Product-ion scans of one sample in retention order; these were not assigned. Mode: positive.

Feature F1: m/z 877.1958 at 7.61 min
210.9937;0.03
285.0216;0.04
359.0454;0.34
360.0466;0.08
361.0423;0.04
433.0691;0.34
434.0709;0.11
435.0685;0.07
467.0960;0.39
468.0959;0.16
469.0931;0.12
470.0917;0.03
541.1178;1.00
542.1183;0.45
543.1165;0.33
544.1154;0.12
545.1190;0.03
615.1407;0.10
616.1416;0.06
617.1370;0.05

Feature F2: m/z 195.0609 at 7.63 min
83.0123;0.06
108.9979;0.06
110.0299;0.23
123.0029;0.13
138.0304;1.00
139.0329;0.09
195.0616;0.21

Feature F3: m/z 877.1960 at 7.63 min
136.9644;0.02
210.9932;0.03
217.0819;0.03
285.0195;0.03
359.0448;0.33
360.0484;0.07
361.0454;0.04
433.0685;0.28
434.0705;0.11
435.0676;0.05
467.0963;0.40
468.0983;0.15
469.0959;0.12
541.1188;1.00
542.1196;0.48
543.1161;0.33
544.1176;0.12
545.1178;0.03
615.1404;0.10
616.1433;0.07
617.1379;0.05

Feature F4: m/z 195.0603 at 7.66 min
83.0143;0.05
108.9985;0.03
110.0303;0.21
123.0044;0.14
138.0303;1.00
139.0331;0.10
195.0606;0.31

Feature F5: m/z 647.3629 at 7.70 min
156.9565;0.02
160.9908;0.02
184.8568;0.04
185.8575;0.01
189.9442;0.01
244.9322;0.01
251.0931;0.01
588.5447;0.01
647.3633;1.00

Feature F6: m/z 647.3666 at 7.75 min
104.9489;0.02
162.0214;0.01
176.0357;0.01
184.8574;0.02
209.9223;0.01
559.5222;0.01
560.5180;0.01
587.5558;0.01
608.4222;0.05
609.4293;0.01
644.5784;0.01
645.3233;0.01
645.5085;0.01
645.5457;0.01
647.3664;1.00

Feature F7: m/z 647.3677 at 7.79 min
104.9489;0.03
120.9482;0.02
134.9658;0.02
138.9427;0.01
156.9545;0.02
172.9489;0.02
184.8545;0.02
228.9644;0.02
265.0828;0.01
266.8760;0.02
277.1220;0.01
587.5534;0.02
608.4238;0.16
609.4318;0.06
610.4303;0.03
644.6292;0.02
645.5010;0.02
645.5529;0.02
645.6593;0.01
647.3696;1.00

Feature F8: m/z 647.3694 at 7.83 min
104.9506;0.03
124.9836;0.02
162.9656;0.02
184.8631;0.04
185.8637;0.03
337.0936;0.03
585.5253;0.03
587.5513;0.05
608.4227;0.34
609.4265;0.10
610.4310;0.02
647.3691;1.00

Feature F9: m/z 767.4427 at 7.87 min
102.0841;0.05
107.9244;0.05
184.8602;0.12
268.9802;0.06
587.5512;0.05
588.5500;0.07
685.4405;0.90
686.4454;0.43
687.4496;0.18
765.1616;1.00
765.4291;0.07

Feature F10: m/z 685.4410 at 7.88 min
519.2642;0.01
647.3666;0.01
685.4414;1.00

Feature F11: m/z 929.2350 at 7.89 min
104.9503;0.03
186.9678;0.09
300.0496;0.04
355.0600;0.08
357.0578;0.04
359.0148;0.03
430.0811;0.03
431.0707;0.03
447.1305;0.04
489.0370;0.03
587.5444;0.04
929.2394;1.00

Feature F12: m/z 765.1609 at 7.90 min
120.9476;0.05
186.9691;0.05
190.9491;0.05
223.0444;0.05
268.9843;0.08
337.0962;0.08
587.5541;0.05
685.4395;0.92
686.4406;0.27
762.4381;0.14
765.1653;1.00

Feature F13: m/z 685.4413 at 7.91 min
685.4409;1.00

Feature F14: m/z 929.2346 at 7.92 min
134.9706;0.03
186.9677;0.06
268.9908;0.03
284.9969;0.03
285.9976;0.02
299.0481;0.06
355.0640;0.10
356.0617;0.05
357.0630;0.04
358.0706;0.04
359.0201;0.03
371.0925;0.02
373.0927;0.04
429.0803;0.06
430.0836;0.03
431.0685;0.02
929.2390;1.00

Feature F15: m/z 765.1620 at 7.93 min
102.0846;0.08
120.9493;0.07
184.8632;0.10
186.9664;0.11
366.8018;0.05
587.5570;0.05
685.4413;1.00
686.4453;0.27
765.1659;0.57

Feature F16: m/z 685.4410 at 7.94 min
685.4417;1.00

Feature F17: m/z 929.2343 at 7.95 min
104.9500;0.05
107.9235;0.02
223.0404;0.04
268.9825;0.04
284.9939;0.03
286.9939;0.02
298.0682;0.02
299.0429;0.04
300.0492;0.03
355.0613;0.07
356.0569;0.06
357.0556;0.06
371.0927;0.03
430.0824;0.02
431.0791;0.03
432.0778;0.03
446.1229;0.02
929.2366;1.00

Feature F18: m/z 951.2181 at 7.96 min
176.0368;0.03
210.9930;0.03
359.0515;0.12
433.0717;0.45
434.0738;0.15
435.0672;0.07
467.0968;0.28
468.1000;0.08
469.1003;0.11
507.0904;0.11
508.0944;0.10
541.1201;1.00
542.1202;0.62
543.1176;0.39
544.1188;0.10
545.1083;0.04
615.1420;0.21
616.1470;0.14
617.1487;0.06
618.1427;0.05
685.4413;0.04
686.4382;0.03

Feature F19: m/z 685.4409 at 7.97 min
685.4408;1.00

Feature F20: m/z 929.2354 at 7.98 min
162.0219;0.02
186.9684;0.04
268.9826;0.04
284.9907;0.02
296.9777;0.02
299.0403;0.03
301.0461;0.02
355.0610;0.05
356.0586;0.03
357.0587;0.03
359.0212;0.02
361.0191;0.04
371.0899;0.03
372.1018;0.02
373.0918;0.02
430.0838;0.02
431.0825;0.02
446.1209;0.02
929.2386;1.00

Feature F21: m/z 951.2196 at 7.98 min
359.0470;0.07
360.0504;0.04
433.0707;0.41
434.0696;0.17
435.0680;0.12
467.0986;0.38
468.0998;0.12
469.0986;0.06
470.1000;0.04
507.0898;0.15
508.0942;0.12
541.1216;1.00
542.1209;0.48
543.1191;0.35
544.1190;0.13
545.1196;0.04
615.1386;0.25
616.1423;0.14
617.1461;0.07
618.1370;0.04
689.1571;0.03
690.1609;0.04

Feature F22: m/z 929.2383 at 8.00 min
167.0256;0.02
186.9676;0.02
223.0431;0.02
227.0089;0.01
268.9876;0.01
271.9538;0.01
284.9961;0.01
285.9933;0.01
299.0438;0.02
300.0460;0.03
355.0638;0.07
356.0578;0.02
357.0552;0.07
358.0561;0.01
359.0156;0.02
361.0195;0.02
371.0929;0.05
372.0961;0.03
373.0900;0.03
429.0832;0.03
504.1141;0.01
929.2364;1.00

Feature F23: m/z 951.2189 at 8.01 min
136.9651;0.03
285.0195;0.03
359.0457;0.10
433.0710;0.46
434.0710;0.13
435.0661;0.11
467.0985;0.32
468.1011;0.14
469.0927;0.06
507.0951;0.23
508.0903;0.06
509.0861;0.03
541.1210;1.00
542.1214;0.53
543.1178;0.35
544.1169;0.13
545.1165;0.03
615.1415;0.23
616.1423;0.16
617.1374;0.12
618.1406;0.04
689.1631;0.02

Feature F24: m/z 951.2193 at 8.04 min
210.9947;0.04
359.0469;0.10
433.0698;0.45
434.0744;0.13
435.0702;0.10
467.0991;0.31
468.1005;0.17
469.0958;0.08
507.0940;0.18
508.0866;0.07
509.0924;0.05
541.1201;1.00
542.1217;0.57
543.1198;0.33
544.1165;0.09
545.1147;0.02
615.1418;0.22
616.1433;0.13
617.1439;0.12
618.1379;0.02
689.1621;0.02

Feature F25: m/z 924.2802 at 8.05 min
149.0104;0.17
223.0408;0.27
225.0240;0.11
239.0741;0.11
284.9950;0.11
285.9958;0.08
297.0691;0.13
299.0469;0.28
300.0554;0.08
355.0609;1.00
356.0603;0.46
357.0570;0.22
359.0152;0.30
360.0179;0.09
361.0180;0.08
371.0916;0.47
372.0956;0.20
373.0892;0.14
429.0863;0.24
430.0841;0.17
431.0852;0.09
445.1151;0.20

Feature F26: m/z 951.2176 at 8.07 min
62.9284;0.03
359.0474;0.11
433.0711;0.45
434.0703;0.17
435.0643;0.06
467.0994;0.36
468.1020;0.18
469.0979;0.11
507.0945;0.16
508.0885;0.05
509.0879;0.05
541.1204;1.00
542.1220;0.55
543.1182;0.39
544.1175;0.09
545.1254;0.03
615.1429;0.26
616.1428;0.14
617.1416;0.10
618.1419;0.03
689.1573;0.03
691.1616;0.02

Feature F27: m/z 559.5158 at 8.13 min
104.9507;0.04
132.9510;0.04
134.9670;0.04
154.9525;0.03
156.9623;0.03
162.0198;0.02
166.9784;0.02
179.0740;0.02
184.8616;0.07
186.9693;0.03
519.2608;0.05
559.5184;1.00

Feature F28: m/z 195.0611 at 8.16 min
83.0116;0.05
84.0157;0.03
108.9984;0.03
110.0300;0.17
123.0041;0.13
138.0310;1.00
139.0333;0.05
195.0618;0.28

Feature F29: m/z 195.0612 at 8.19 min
83.0147;0.07
108.9970;0.06
110.0302;0.27
123.0055;0.07
138.0302;1.00
139.0320;0.08
195.0617;0.34

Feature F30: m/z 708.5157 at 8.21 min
104.9484;0.08
134.9659;0.06
186.9720;0.10
268.9816;0.05
271.9535;0.04
351.2105;0.05
495.2610;0.73
496.2628;0.20
497.2706;0.05
551.3246;0.86
552.3323;0.29
553.3343;0.12
607.3925;1.00
608.3975;0.58
609.4009;0.12
663.4536;0.60
664.4580;0.30
665.4691;0.08
705.5284;0.08
708.5114;0.05

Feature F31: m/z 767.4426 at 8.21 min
102.0880;0.02
104.9530;0.02
685.4394;1.00
686.4437;0.40
687.4419;0.13

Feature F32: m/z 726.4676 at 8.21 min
685.4396;1.00
686.4433;0.46
687.4464;0.11

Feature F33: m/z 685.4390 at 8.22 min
685.4391;1.00

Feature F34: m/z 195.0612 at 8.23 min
108.9988;0.04
110.0301;0.30
111.0114;0.03
123.0039;0.08
138.0300;1.00
195.0609;0.36

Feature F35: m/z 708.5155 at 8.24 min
123.0025;0.03
186.9723;0.06
439.1986;0.08
440.2034;0.04
495.2610;0.64
496.2616;0.17
497.2690;0.05
551.3259;1.00
552.3293;0.37
553.3349;0.11
607.3942;0.95
608.3954;0.36
609.3987;0.09
663.4570;0.77
664.4608;0.29
665.4642;0.08
705.3681;0.03
705.5178;0.04

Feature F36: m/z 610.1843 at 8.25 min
149.0108;0.13
167.0242;0.25
221.0619;0.07
239.0721;0.48
240.0702;0.12
266.9796;0.10
281.0335;0.13
284.9941;0.35
285.9957;0.11
286.9903;0.08
299.0468;0.39
300.0483;0.14
301.0443;0.08
344.9655;0.09
355.0584;1.00
356.0613;0.34
357.0584;0.10
358.0575;0.07
373.0768;0.07
415.0312;0.12
418.9861;0.14
608.4171;0.07

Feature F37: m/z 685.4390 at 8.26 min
685.4392;1.00

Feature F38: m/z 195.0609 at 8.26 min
83.0137;0.06
108.9978;0.10
110.0299;0.21
111.0304;0.03
123.0040;0.10
138.0302;1.00
139.0325;0.05
195.0610;0.47

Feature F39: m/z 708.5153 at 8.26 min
196.9658;0.03
351.2404;0.03
439.1989;0.11
440.1984;0.06
495.2636;0.63
496.2650;0.32
497.2668;0.06
498.2840;0.03
551.3262;0.93
552.3306;0.31
553.3349;0.03
607.3915;1.00
608.3945;0.48
609.3984;0.09
663.4567;0.70
664.4573;0.39
665.4590;0.10
705.5281;0.05

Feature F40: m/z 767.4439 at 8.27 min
104.9506;0.02
685.4389;1.00
686.4421;0.50
687.4478;0.11

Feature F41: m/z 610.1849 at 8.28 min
72.9986;0.13
104.9497;0.06
149.0116;0.32
167.0244;0.19
221.0593;0.18
239.0735;0.36
240.0779;0.11
241.0724;0.07
284.9913;0.50
285.9942;0.12
299.0458;0.56
300.0469;0.21
310.2926;0.09
344.9614;0.07
355.0593;1.00
356.0563;0.29
357.0571;0.26
401.9964;0.06
415.0298;0.09
416.0257;0.10
418.9881;0.14
608.4211;0.18

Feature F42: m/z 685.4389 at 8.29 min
685.4390;1.00

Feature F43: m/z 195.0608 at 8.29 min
83.0139;0.06
110.0298;0.31
123.0043;0.12
138.0299;1.00
139.0347;0.08
195.0611;0.35

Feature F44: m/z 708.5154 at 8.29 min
104.9479;0.02
181.0589;0.03
363.1584;0.02
439.1958;0.13
440.1979;0.05
495.2639;0.70
496.2643;0.18
497.2786;0.03
551.3287;0.78
552.3313;0.34
553.3446;0.08
607.3929;1.00
608.3983;0.25
609.4008;0.08
663.4564;0.63
664.4583;0.34
665.4572;0.07

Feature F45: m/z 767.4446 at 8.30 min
102.0855;0.05
685.4385;1.00
686.4411;0.44
687.4470;0.13

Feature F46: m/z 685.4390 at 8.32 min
685.4389;1.00

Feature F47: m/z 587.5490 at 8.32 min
160.9881;0.01
186.9644;0.01
189.9414;0.01
249.1320;0.01
323.1447;0.01
585.5189;0.01
587.5493;1.00

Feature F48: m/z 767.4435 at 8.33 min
102.0858;0.03
685.4379;1.00
686.4435;0.44
687.4426;0.10
688.4515;0.03

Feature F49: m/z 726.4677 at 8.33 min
685.4389;1.00
686.4424;0.47
687.4456;0.12

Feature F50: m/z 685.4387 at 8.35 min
685.4389;1.00

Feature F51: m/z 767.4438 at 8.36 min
102.0862;0.03
685.4399;1.00
686.4423;0.44
687.4444;0.11

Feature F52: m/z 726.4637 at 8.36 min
685.4387;1.00
686.4418;0.46
687.4451;0.12

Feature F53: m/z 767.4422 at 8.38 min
102.0851;0.04
104.9503;0.02
685.4384;1.00
686.4409;0.48
687.4481;0.10

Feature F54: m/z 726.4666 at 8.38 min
685.4383;1.00
686.4417;0.47
687.4455;0.11

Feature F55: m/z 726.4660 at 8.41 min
685.4380;1.00
686.4417;0.46
687.4451;0.11

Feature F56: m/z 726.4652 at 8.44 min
685.4382;1.00
686.4414;0.46
687.4445;0.10

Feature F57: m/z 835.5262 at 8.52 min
170.1238;0.05
172.1009;0.09
173.0479;1.00
174.0513;0.14
175.0058;0.08
176.0358;0.03
223.0411;0.03
685.4399;0.19
686.4423;0.07
687.4498;0.03

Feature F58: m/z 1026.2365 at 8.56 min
365.1249;0.17
433.0698;0.12
467.0961;0.34
468.1004;0.13
469.0931;0.10
507.0905;0.31
508.0938;0.13
509.0883;0.11
541.1165;1.00
542.1177;0.56
543.1183;0.36
544.1154;0.14
581.1188;0.13
582.1138;0.12
583.1182;0.06
615.1371;0.30
616.1359;0.15
617.1359;0.12
618.1391;0.08
685.4431;0.08
689.1512;0.06
691.1528;0.06

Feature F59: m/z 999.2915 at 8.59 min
186.9681;0.09
284.9914;0.11
299.0441;0.30
335.1985;0.10
337.0904;1.00
338.0937;0.16
355.0565;0.98
356.0570;0.31
357.0576;0.21
358.0572;0.11
359.0182;0.49
360.0203;0.13
371.0879;0.53
372.0915;0.24
373.0850;0.18
429.0794;0.33
431.0855;0.12
445.1100;0.34
446.1110;0.11
447.1109;0.15
685.4337;0.28
686.4476;0.15

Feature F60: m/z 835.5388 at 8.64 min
132.9528;0.06
170.1228;0.05
172.1020;0.05
173.0493;1.00
174.0532;0.09
175.0060;0.05
176.0228;0.05
186.9716;0.06
685.4454;0.20
686.4433;0.11
687.4462;0.04
833.4330;0.05

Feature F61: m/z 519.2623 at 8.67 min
132.9482;0.03
175.0038;0.05
517.3717;0.04
519.2608;1.00

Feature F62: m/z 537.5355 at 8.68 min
104.9483;0.03
196.9671;0.03
205.0623;0.03
235.1207;0.03
281.2768;0.15
282.2641;1.00
283.2667;0.12
284.2745;0.05
299.2928;0.23
300.2933;0.06
537.5391;0.04

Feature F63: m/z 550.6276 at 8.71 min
196.9677;0.02
211.0074;0.03
298.3302;0.03
299.3324;0.03
550.6278;1.00

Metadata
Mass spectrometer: impact HD
Run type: blank
Dataset: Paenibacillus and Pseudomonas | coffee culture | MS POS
